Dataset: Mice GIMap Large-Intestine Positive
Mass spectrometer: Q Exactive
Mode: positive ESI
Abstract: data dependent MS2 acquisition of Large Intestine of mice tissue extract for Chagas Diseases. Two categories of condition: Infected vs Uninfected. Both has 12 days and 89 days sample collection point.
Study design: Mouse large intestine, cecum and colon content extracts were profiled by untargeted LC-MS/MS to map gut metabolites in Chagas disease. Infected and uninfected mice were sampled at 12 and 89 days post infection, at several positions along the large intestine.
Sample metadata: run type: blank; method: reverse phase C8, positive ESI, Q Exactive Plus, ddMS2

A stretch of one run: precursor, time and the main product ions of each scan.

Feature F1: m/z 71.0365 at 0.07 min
52.0185 59
53.0025 468
53.0389 283
53.9976 67
54.0341 21
55.0181 402
55.0545 33
56.0371 32
56.0498 188
62.7591 16
71.0365 999

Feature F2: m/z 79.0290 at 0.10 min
51.0233 21
52.0185 352
53.0025 22
53.0389 98
53.9977 22
77.0387 28
79.0290 999

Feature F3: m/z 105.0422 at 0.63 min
55.0182 62
60.0812 77
63.9217 66
64.0156 89
64.0185 130
105.0448 999

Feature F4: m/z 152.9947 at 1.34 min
70.9418 782
83.0490 27
88.9522 146
89.0018 63
98.0070 21
111.0439 25
111.9682 999
113.9636 29
129.9786 115
152.9944 33

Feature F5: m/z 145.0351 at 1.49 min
60.9866 39
62.9292 417
71.0492 31
78.9971 60
86.0600 39
97.0076 94
99.0440 75
100.0755 26
103.9555 270
104.0086 79
121.9660 999
122.0191 925
145.0351 65

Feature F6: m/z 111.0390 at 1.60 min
78.9989 62
87.0040 41
88.0041 999
97.0095 363
98.9612 27

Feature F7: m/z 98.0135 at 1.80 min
56.9651 22
72.9370 194
77.9987 226
86.0064 30
87.0040 999
90.9475 95
96.0092 80

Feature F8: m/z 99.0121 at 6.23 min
71.0491 540
71.0602 594
71.9156 401
82.0286 636
82.0650 492
87.0038 999

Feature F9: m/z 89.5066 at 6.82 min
55.9346 73
70.0651 40
71.9293 32
72.0443 48
72.0808 605
72.9371 393
77.9987 220
87.0040 999
